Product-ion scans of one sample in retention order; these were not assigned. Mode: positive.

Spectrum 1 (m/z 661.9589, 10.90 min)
        n  m/z (Th)    I(rel)
=============================
        1   117.093        23
        2   133.088       100
        3   144.076        60
        4   166.091        33
        5   177.114        49
        6   188.103        18
        7   221.137        28
        8   421.246        25
        9   485.337        20
       10   659.466        83

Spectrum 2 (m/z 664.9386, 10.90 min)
        n  m/z (Th)    I(rel)
=============================
        1   133.083         8
        2   144.077         8
        3   166.088         5
        4   210.116         5
        5   377.214         6
        6   664.938       100

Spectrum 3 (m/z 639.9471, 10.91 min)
        n  m/z (Th)    I(rel)
=============================
        1   133.087       100
        2   144.076        98
        3   166.088        90
        4   177.112        91
        5   188.103        50
        6   333.185        44
        7   377.214        30
        8   513.373        34

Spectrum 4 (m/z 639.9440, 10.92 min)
        n  m/z (Th)    I(rel)
=============================
        1   124.079        24
        2   133.086       100
        3   144.076        78
        4   166.090        59
        5   177.114        51
        6   188.103        34
        7   221.136        36
        8   333.189        35
        9   377.215        33
       10   569.315        20

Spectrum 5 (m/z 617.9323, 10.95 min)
        n  m/z (Th)    I(rel)
=============================
        1   102.066        11
        2   133.087        39
        3   144.077        31
        4   166.091        27
        5   177.113        30
        6   210.114        15
        7   221.140        25
        8   333.190        12
        9   377.213        28
       10   421.238        13
       11   471.324        11
       12   615.441       100

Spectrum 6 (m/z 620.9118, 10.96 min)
        n  m/z (Th)    I(rel)
=============================
        1   133.090         5
        2   144.077         7
        3   166.090         6
        4   177.113         4
        5   188.102         4
        6   441.313         3
        7   620.914       100

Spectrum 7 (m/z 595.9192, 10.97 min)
        n  m/z (Th)    I(rel)
=============================
        1   133.086       100
        2   144.077        56
        3   166.087        75
        4   177.113        97
        5   188.101        53
        6   421.243        43
        7   527.393        45
        8   569.318        38

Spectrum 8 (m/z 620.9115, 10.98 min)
        n  m/z (Th)    I(rel)
=============================
        1   144.077         7
        2   166.088         7
        3   177.115         8
        4   333.187         8
        5   618.516         9
        6   620.911       100

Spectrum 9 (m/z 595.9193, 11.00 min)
        n  m/z (Th)    I(rel)
=============================
        1   133.086       100
        2   144.075        65
        3   155.099        40
        4   166.089        42
        5   177.114        88
        6   188.102        34
        7   333.192        34
        8   375.199        34
        9   377.213        38
       10   525.294        44

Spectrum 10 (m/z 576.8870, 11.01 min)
        n  m/z (Th)    I(rel)
=============================
        1   133.086         9
        2   177.113         9
        3   377.205        10
        4   576.888       100

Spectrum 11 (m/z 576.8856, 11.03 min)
        n  m/z (Th)    I(rel)
=============================
        1   144.076         9
        2   166.094        11
        3   177.114        22
        4   188.103        15
        5   576.887       100

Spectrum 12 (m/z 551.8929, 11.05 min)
        n  m/z (Th)    I(rel)
=============================
        1   133.086       100
        2   144.075        44
        3   166.090        80
        4   177.112        96
        5   221.142        62
        6   377.215        44
        7   419.221        42
        8   421.237        56

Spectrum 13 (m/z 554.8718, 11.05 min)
        n  m/z (Th)    I(rel)
=============================
        1   133.086        10
        2   144.078        10
        3   166.097         7
        4   177.109         9
        5   188.103         9
        6   554.870       100

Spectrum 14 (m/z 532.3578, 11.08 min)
        n  m/z (Th)    I(rel)
=============================
        1   133.087         7
        2   144.075         7
        3   166.086        10
        4   177.107        10
        5   188.107         6
        6   532.357       100

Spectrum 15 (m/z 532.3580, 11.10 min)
        n  m/z (Th)    I(rel)
=============================
        1   133.089         8
        2   144.078         7
        3   166.091         6
        4   525.289         6
        5   532.357       100

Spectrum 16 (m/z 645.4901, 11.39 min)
        n  m/z (Th)    I(rel)
=============================
        1   645.352         1
        2   645.492       100

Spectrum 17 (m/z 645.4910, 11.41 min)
        n  m/z (Th)    I(rel)
=============================
        1   643.471         1
        2   645.492       100

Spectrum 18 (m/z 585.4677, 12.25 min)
        n  m/z (Th)    I(rel)
=============================
        1   583.464         6
        2   585.469       100

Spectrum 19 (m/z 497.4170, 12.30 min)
        n  m/z (Th)    I(rel)
=============================
        1   270.240         2
        2   497.416       100

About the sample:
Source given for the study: Homo sapiens
Mass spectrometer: maXis
Preparation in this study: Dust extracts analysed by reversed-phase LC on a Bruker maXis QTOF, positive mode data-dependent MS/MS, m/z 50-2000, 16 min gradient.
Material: child mattress dust
Health: no asthma
Dataset: Mattress Dust
Accession: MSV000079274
